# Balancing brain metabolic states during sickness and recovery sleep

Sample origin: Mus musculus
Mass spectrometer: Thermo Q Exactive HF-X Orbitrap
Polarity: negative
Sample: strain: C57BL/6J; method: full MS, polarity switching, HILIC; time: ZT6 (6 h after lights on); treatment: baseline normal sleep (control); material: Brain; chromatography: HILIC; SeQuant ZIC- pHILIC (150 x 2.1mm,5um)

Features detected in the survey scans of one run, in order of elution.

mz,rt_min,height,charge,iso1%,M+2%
408.8545,16.16,4.5e5,-,-,-
355.8725,16.16,4.3e5,-,-,-
414.8394,16.16,4.2e5,-,-,-
520.8039,16.16,4.0e5,-,-,-
480.8143,16.16,4.0e5,-,-,-
454.8326,16.16,3.6e5,-,-,-
599.7680,16.16,1.9e5,-,-,-
593.7833,16.16,1.9e5,-,-,-
613.7793,16.16,1.6e5,-,-,-
698.7277,16.16,1.5e5,-,-,-
498.8090,16.16,1.4e5,-,-,-
416.8418,16.18,7.0e5,-,-,-
401.8504,16.18,6.9e5,-,-,-
350.8702,16.18,6.8e5,-,-,-
434.8362,16.18,5.8e5,-,-,-
392.8577,16.18,4.5e5,-,-,-
291.8989,16.18,4.3e5,-,-,-
381.8542,16.18,4.3e5,-,-,-
460.8183,16.18,4.3e5,-,-,-
403.8482,16.18,4.2e5,-,-,-
500.8229,16.18,4.0e5,-,-,-
513.8001,16.18,3.9e5,-,-,-
535.7945,16.18,3.9e5,-,-,-
533.7965,16.18,3.2e5,-,-,-
588.7771,16.18,2.8e5,-,-,-
566.7821,16.18,2.7e5,-,-,-
524.8033,16.18,2.4e5,-,-,-
423.8449,16.18,2.4e5,-,-,-
482.8122,16.18,2.3e5,-,-,-
522.8059,16.18,2.1e5,-,-,-
339.8752,16.18,2.0e5,-,-,-
412.8541,16.18,2.0e5,-,-,-
619.7648,16.18,1.8e5,-,-,-
546.7852,16.18,1.8e5,-,-,-
282.8935,16.18,1.8e5,-,-,-
596.7640,16.18,1.6e5,-,-,-
581.7733,16.18,1.6e5,-,-,-
606.7883,16.18,1.4e5,-,-,-
438.8482,16.19,1.1e6,-,-,-
310.8774,16.19,8.2e5,-,-,-
460.8302,16.19,6.8e5,-,-,-
407.8357,16.19,5.3e5,-,-,-
396.8447,16.19,4.7e5,-,-,-
475.8085,16.19,3.6e5,-,-,-
486.8154,16.19,3.4e5,-,-,-
464.8177,16.19,3.4e5,-,-,-
552.7874,16.19,3.1e5,-,-,-
478.8408,16.19,3.1e5,-,-,-
468.8048,16.19,3.0e5,-,-,-
359.8717,16.19,2.9e5,-,-,-
544.8128,16.19,2.9e5,-,-,-
427.8319,16.19,2.8e5,-,-,-
543.7815,16.19,2.7e5,-,-,-
539.7817,16.19,2.6e5,-,-,-
528.7908,16.19,2.5e5,-,-,-
574.7694,16.19,2.4e5,-,-,-
486.8000,16.19,2.3e5,-,-,-
354.8537,16.19,2.2e5,-,-,-
582.7689,16.19,2.1e5,-,-,-
592.7639,16.19,2.1e5,-,-,-
422.8267,16.19,1.6e5,-,-,-
409.8377,16.19,1.5e5,-,-,-
416.8663,16.21,1.3e6,-,-,-
244.9054,16.21,9.6e5,-,-,-
446.8229,16.21,5.0e5,-,-,-
636.7947,16.21,3.2e5,-,-,-
427.8572,16.21,2.7e5,-,-,-
411.8354,16.21,2.4e5,-,-,-
468.8170,16.21,2.1e5,-,-,-
400.8446,16.21,2.1e5,-,-,-
483.7957,16.21,1.8e5,-,-,-
420.8410,16.21,1.8e5,-,-,-
446.8351,16.21,1.6e5,-,-,-
404.8317,16.21,1.4e5,-,-,-
432.8157,16.21,1.3e5,-,-,-
394.8842,16.23,1.4e6,-,-,-
204.9131,16.23,1.3e6,-,-,-
340.8585,16.23,5.7e5,-,-,-
380.8511,16.23,5.0e5,-,-,-
476.8041,16.23,4.0e5,-,-,-
592.8308,16.23,3.7e5,-,-,-
614.8125,16.23,2.9e5,-,-,-
435.8443,16.23,2.3e5,-,-,-
674.7511,16.23,1.9e5,-,-,-
516.7970,16.23,1.8e5,-,-,-
494.8147,16.23,1.8e5,-,-,-
560.7870,16.23,1.7e5,-,-,-
696.7332,16.23,1.6e5,-,-,-
419.8226,16.23,1.5e5,-,-,-
454.8224,16.25,8.3e5,-,-,-
178.9339,16.25,5.4e5,-,-,-
182.9311,16.25,5.4e5,-,-,-
652.7689,16.25,3.4e5,-,-,-
314.8794,16.25,3.4e5,-,-,-
424.8535,16.25,3.1e5,-,-,-
396.8249,16.25,2.9e5,-,-,-
326.8513,16.25,2.8e5,-,-,-
443.8314,16.25,2.5e5,-,-,-
355.8493,16.25,2.3e5,-,-,-
462.7969,16.25,2.3e5,-,-,-
